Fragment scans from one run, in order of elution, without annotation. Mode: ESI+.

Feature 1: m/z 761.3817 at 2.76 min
<pre>
229.118, int 107
269.125, int 78
270.111, int 91
417.178, int 86
434.202, int 999
435.207, int 197
436.221, int 70
644.038, int 67
744.364, int 83
761.378, int 191
</pre>

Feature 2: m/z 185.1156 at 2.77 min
<pre>
116.971, int 65
119.971, int 40
127.977, int 38
145.105, int 109
161.975, int 168
163.118, int 113
185.118, int 999
</pre>

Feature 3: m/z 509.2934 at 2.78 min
<pre>
273.866, int 114
319.941, int 93
320.891, int 90
352.064, int 90
415.070, int 84
419.101, int 96
421.899, int 93
447.053, int 90
507.061, int 105
509.292, int 999
</pre>

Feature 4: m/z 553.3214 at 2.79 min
<pre>
86.097, int 106
239.131, int 93
258.034, int 97
350.173, int 88
366.030, int 88
437.227, int 121
492.198, int 90
500.871, int 108
551.299, int 84
553.321, int 999
</pre>

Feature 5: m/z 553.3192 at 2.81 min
<pre>
115.087, int 85
133.062, int 78
254.941, int 76
395.396, int 105
398.417, int 78
404.966, int 93
417.996, int 76
478.206, int 78
528.262, int 81
553.319, int 999
</pre>

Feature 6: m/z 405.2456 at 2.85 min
<pre>
89.059, int 225
118.072, int 79
134.020, int 96
149.136, int 76
212.993, int 117
276.947, int 82
287.929, int 85
306.252, int 99
354.895, int 91
405.250, int 999
</pre>

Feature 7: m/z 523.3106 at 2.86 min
<pre>
210.092, int 38
255.217, int 37
298.039, int 43
367.887, int 43
474.499, int 47
515.859, int 45
520.109, int 174
521.115, int 123
521.236, int 38
523.312, int 999
</pre>

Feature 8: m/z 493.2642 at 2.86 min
<pre>
267.120, int 112
316.844, int 101
317.163, int 117
327.072, int 91
363.111, int 93
375.169, int 117
392.988, int 96
435.256, int 91
449.804, int 96
493.262, int 999
</pre>

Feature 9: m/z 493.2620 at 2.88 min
<pre>
201.098, int 82
214.898, int 77
270.235, int 87
302.048, int 87
401.044, int 99
404.950, int 87
410.922, int 129
424.080, int 87
435.259, int 112
493.262, int 999
</pre>

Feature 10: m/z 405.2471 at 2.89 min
<pre>
175.041, int 56
206.936, int 60
207.119, int 73
311.876, int 83
322.140, int 73
345.964, int 70
365.134, int 102
403.152, int 66
403.229, int 62
405.247, int 999
</pre>

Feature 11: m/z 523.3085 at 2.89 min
<pre>
164.920, int 60
191.136, int 62
297.222, int 62
311.085, int 64
326.958, int 66
491.963, int 71
520.117, int 134
520.225, int 68
521.295, int 184
523.309, int 999
</pre>

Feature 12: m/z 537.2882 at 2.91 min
<pre>
182.955, int 103
248.820, int 97
296.943, int 106
344.223, int 103
370.405, int 110
380.160, int 119
429.961, int 110
476.130, int 103
507.004, int 119
537.288, int 999
</pre>

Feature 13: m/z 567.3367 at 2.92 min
<pre>
244.996, int 47
355.074, int 46
389.229, int 152
390.230, int 88
432.407, int 41
457.766, int 55
549.885, int 45
565.271, int 78
565.317, int 53
567.334, int 999
</pre>

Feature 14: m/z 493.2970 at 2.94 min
<pre>
133.088, int 111
227.141, int 71
257.194, int 122
258.200, int 111
291.031, int 84
320.137, int 105
386.061, int 71
435.252, int 88
491.247, int 133
493.301, int 999
</pre>

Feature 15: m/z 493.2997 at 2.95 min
<pre>
135.116, int 33
229.166, int 37
257.193, int 206
303.199, int 250
318.099, int 41
321.211, int 49
393.065, int 33
465.996, int 37
491.283, int 46
493.298, int 999
</pre>

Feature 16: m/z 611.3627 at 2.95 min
<pre>
244.871, int 58
285.071, int 65
345.179, int 65
393.007, int 71
439.865, int 72
546.984, int 81
551.145, int 64
608.995, int 67
609.363, int 132
611.356, int 999
</pre>

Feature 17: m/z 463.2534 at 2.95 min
<pre>
238.993, int 117
250.909, int 124
261.131, int 127
364.860, int 120
390.116, int 117
391.902, int 130
411.377, int 154
424.857, int 120
443.495, int 124
463.255, int 999
</pre>

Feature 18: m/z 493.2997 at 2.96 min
<pre>
175.113, int 33
183.119, int 35
227.143, int 55
239.180, int 32
257.191, int 233
285.189, int 75
303.200, int 228
321.107, int 47
321.210, int 109
493.299, int 999
</pre>

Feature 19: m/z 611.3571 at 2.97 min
<pre>
120.077, int 97
243.065, int 97
301.129, int 206
405.338, int 97
437.206, int 100
442.487, int 103
497.253, int 100
564.199, int 109
609.351, int 160
611.362, int 999
</pre>

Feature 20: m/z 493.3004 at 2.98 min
<pre>
207.047, int 49
221.016, int 53
239.187, int 72
257.190, int 116
270.107, int 51
300.163, int 45
303.197, int 96
491.253, int 79
491.283, int 77
493.300, int 999
</pre>

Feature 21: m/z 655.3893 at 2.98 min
<pre>
185.056, int 84
302.030, int 88
478.861, int 88
506.796, int 84
513.223, int 76
539.918, int 68
543.758, int 70
559.989, int 98
639.312, int 78
655.389, int 999
</pre>

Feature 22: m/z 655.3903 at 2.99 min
<pre>
120.080, int 89
385.968, int 73
458.746, int 89
496.255, int 82
528.355, int 82
607.672, int 112
629.622, int 85
653.365, int 87
653.882, int 96
655.387, int 999
</pre>

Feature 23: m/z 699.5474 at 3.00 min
<pre>
120.083, int 999
326.227, int 610
427.893, int 583
453.743, int 666
473.279, int 610
522.291, int 597
553.357, int 749
586.208, int 777
675.706, int 652
686.370, int 694
</pre>

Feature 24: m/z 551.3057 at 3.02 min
<pre>
238.180, int 120
283.163, int 114
287.053, int 93
373.195, int 117
376.998, int 96
467.063, int 105
513.284, int 117
523.278, int 105
549.269, int 146
551.300, int 999
</pre>

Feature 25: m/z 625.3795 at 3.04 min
<pre>
540.006, int 43
622.028, int 999
623.035, int 256
625.374, int 118
</pre>

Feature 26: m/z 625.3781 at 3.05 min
<pre>
540.009, int 60
622.030, int 999
623.035, int 338
625.377, int 326
</pre>

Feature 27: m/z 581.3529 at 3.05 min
<pre>
227.137, int 65
247.849, int 58
260.110, int 62
354.913, int 65
394.866, int 64
424.937, int 91
484.124, int 87
491.273, int 60
579.342, int 151
581.351, int 999
</pre>

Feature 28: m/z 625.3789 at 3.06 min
<pre>
540.006, int 43
622.030, int 999
623.032, int 221
625.377, int 307
</pre>

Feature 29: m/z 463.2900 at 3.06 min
<pre>
112.997, int 57
203.084, int 57
288.161, int 377
289.168, int 80
320.988, int 50
353.924, int 50
433.379, int 95
433.745, int 49
442.170, int 55
463.289, int 999
</pre>

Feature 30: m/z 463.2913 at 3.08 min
<pre>
175.027, int 35
232.128, int 60
283.174, int 53
288.163, int 125
290.967, int 35
333.979, int 35
399.461, int 43
415.974, int 55
425.143, int 45
463.287, int 999
</pre>

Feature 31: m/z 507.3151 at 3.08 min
<pre>
211.150, int 40
330.409, int 37
423.899, int 40
434.414, int 43
446.884, int 47
448.853, int 49
458.770, int 36
460.814, int 38
464.282, int 36
507.315, int 999
</pre>

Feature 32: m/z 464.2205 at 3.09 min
<pre>
151.938, int 55
161.145, int 53
204.079, int 52
288.161, int 51
297.123, int 325
298.134, int 88
404.201, int 63
447.115, int 55
462.289, int 57
464.219, int 999
</pre>

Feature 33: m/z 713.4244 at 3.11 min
<pre>
217.138, int 44
384.292, int 61
408.897, int 54
416.176, int 52
482.067, int 45
591.244, int 55
594.073, int 60
626.334, int 59
711.405, int 60
713.428, int 999
</pre>

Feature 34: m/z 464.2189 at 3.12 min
<pre>
80.950, int 102
152.074, int 118
195.089, int 97
209.104, int 116
288.166, int 239
289.172, int 169
297.122, int 586
332.169, int 107
404.164, int 100
464.220, int 999
</pre>

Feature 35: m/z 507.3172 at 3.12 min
<pre>
193.154, int 121
322.129, int 69
339.844, int 69
412.822, int 69
438.827, int 63
442.310, int 66
450.410, int 68
499.774, int 94
505.303, int 142
507.316, int 999
</pre>

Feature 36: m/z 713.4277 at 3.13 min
<pre>
129.102, int 94
365.119, int 84
587.227, int 73
613.601, int 75
622.925, int 68
636.883, int 105
643.365, int 112
644.010, int 75
711.411, int 114
713.428, int 999
</pre>

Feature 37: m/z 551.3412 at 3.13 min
<pre>
306.883, int 23
317.116, int 28
374.173, int 26
434.305, int 22
457.691, int 27
511.604, int 23
526.161, int 39
549.250, int 27
549.324, int 109
551.339, int 999
</pre>

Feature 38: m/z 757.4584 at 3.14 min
<pre>
145.099, int 128
542.489, int 145
584.987, int 139
604.978, int 148
609.579, int 134
647.424, int 125
666.398, int 110
672.417, int 131
720.126, int 134
757.451, int 999
</pre>

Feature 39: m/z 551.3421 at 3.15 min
<pre>
160.063, int 40
210.120, int 60
219.177, int 51
331.047, int 42
374.156, int 45
430.063, int 44
460.805, int 56
498.669, int 42
549.314, int 100
551.338, int 999
</pre>

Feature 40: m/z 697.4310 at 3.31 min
<pre>
86.096, int 221
136.078, int 277
159.083, int 154
187.078, int 134
286.147, int 115
477.260, int 166
656.466, int 110
662.918, int 117
694.177, int 164
697.435, int 999
</pre>

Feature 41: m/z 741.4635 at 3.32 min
<pre>
86.096, int 100
120.081, int 92
126.058, int 58
129.105, int 62
162.106, int 53
186.080, int 58
357.148, int 61
648.014, int 56
732.909, int 83
741.461, int 999
</pre>

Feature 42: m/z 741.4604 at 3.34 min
<pre>
86.096, int 73
120.082, int 116
265.120, int 52
360.203, int 52
408.834, int 59
537.810, int 63
585.296, int 55
681.696, int 53
739.426, int 111
741.463, int 999
</pre>

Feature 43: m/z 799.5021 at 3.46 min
<pre>
136.077, int 75
230.152, int 76
451.266, int 63
498.893, int 49
536.180, int 52
785.904, int 59
795.701, int 57
796.672, int 105
797.278, int 64
799.505, int 999
</pre>

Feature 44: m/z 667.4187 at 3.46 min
<pre>
86.096, int 86
101.069, int 69
203.083, int 65
387.064, int 65
430.763, int 97
516.802, int 62
618.960, int 72
665.357, int 62
665.407, int 157
667.425, int 999
</pre>

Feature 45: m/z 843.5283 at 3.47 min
<pre>
590.297, int 56
682.586, int 59
836.809, int 65
840.097, int 69
841.140, int 62
841.221, int 62
841.384, int 73
841.554, int 70
841.615, int 59
843.526, int 999
</pre>

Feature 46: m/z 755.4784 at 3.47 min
<pre>
86.094, int 97
104.052, int 82
199.108, int 60
445.212, int 67
490.265, int 68
705.850, int 79
715.476, int 64
752.740, int 74
753.472, int 83
755.477, int 999
</pre>

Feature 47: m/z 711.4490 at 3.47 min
<pre>
317.190, int 68
411.271, int 83
417.717, int 65
471.271, int 66
515.140, int 69
542.806, int 107
578.812, int 86
608.527, int 66
692.263, int 78
711.447, int 999
</pre>

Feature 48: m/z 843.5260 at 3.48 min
<pre>
136.075, int 152
157.096, int 49
215.176, int 54
637.334, int 54
679.344, int 52
733.021, int 52
808.888, int 61
840.470, int 62
841.429, int 55
843.521, int 999
</pre>

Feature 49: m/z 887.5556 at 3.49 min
<pre>
86.097, int 104
120.079, int 128
159.096, int 88
171.114, int 91
520.187, int 82
614.609, int 82
810.422, int 73
881.233, int 75
882.236, int 84
887.555, int 999
</pre>

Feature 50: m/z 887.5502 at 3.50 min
<pre>
138.056, int 128
159.092, int 175
238.125, int 104
376.197, int 132
834.336, int 144
842.531, int 106
853.269, int 144
879.930, int 130
882.204, int 116
887.555, int 999
</pre>

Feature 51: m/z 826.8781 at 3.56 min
<pre>
86.096, int 819
120.080, int 919
129.102, int 707
130.067, int 349
136.076, int 318
159.093, int 999
217.085, int 529
231.114, int 301
240.136, int 488
624.336, int 303
</pre>

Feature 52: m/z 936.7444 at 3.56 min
<pre>
120.081, int 437
129.104, int 999
159.093, int 876
201.127, int 343
217.081, int 847
230.112, int 420
235.146, int 362
864.237, int 352
919.096, int 352
919.698, int 375
</pre>

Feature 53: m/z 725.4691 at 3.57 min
<pre>
84.044, int 139
86.095, int 245
102.056, int 144
120.080, int 265
129.102, int 308
130.064, int 125
159.092, int 220
226.124, int 125
627.331, int 144
725.460, int 999
</pre>

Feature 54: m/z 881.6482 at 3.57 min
<pre>
86.097, int 616
120.080, int 912
129.102, int 999
136.076, int 303
138.058, int 323
159.091, int 294
217.081, int 317
248.128, int 300
366.142, int 288
416.212, int 635
</pre>

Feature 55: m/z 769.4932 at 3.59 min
<pre>
86.098, int 77
120.081, int 172
129.101, int 97
240.135, int 68
691.666, int 83
722.419, int 63
738.054, int 89
749.161, int 64
757.799, int 66
769.493, int 999
</pre>

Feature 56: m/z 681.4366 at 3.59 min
<pre>
84.083, int 64
86.096, int 74
110.075, int 67
120.081, int 118
159.119, int 76
199.069, int 78
369.150, int 65
387.102, int 96
461.100, int 71
681.436, int 999
</pre>

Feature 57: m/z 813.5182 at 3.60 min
<pre>
86.096, int 103
129.101, int 89
159.091, int 87
217.085, int 65
274.091, int 89
750.729, int 56
759.341, int 64
762.763, int 56
785.321, int 56
813.514, int 999
</pre>

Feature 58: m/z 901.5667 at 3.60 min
<pre>
120.081, int 217
138.054, int 186
168.067, int 149
186.078, int 104
204.090, int 347
274.091, int 99
292.101, int 85
366.146, int 158
846.440, int 94
901.564, int 999
</pre>

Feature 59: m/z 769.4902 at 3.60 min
<pre>
86.097, int 106
129.102, int 181
240.133, int 98
456.923, int 109
705.056, int 88
745.343, int 81
761.393, int 89
761.436, int 93
764.320, int 81
769.489, int 999
</pre>

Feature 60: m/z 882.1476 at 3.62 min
<pre>
84.046, int 330
86.094, int 556
120.080, int 999
129.102, int 775
136.076, int 322
138.057, int 293
204.087, int 672
366.146, int 514
416.213, int 411
585.258, int 337
</pre>

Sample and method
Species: Homo sapiens
Acquired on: maXis
Preparation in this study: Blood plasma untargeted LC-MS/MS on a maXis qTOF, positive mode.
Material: blood plasma
Time: 030 min after dosing
Clinical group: before antibiotics
Method: LC-MS/MS positive mode maXis
Treatment: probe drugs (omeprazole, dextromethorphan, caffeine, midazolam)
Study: INN - Drug Metabolism Blood
Accession: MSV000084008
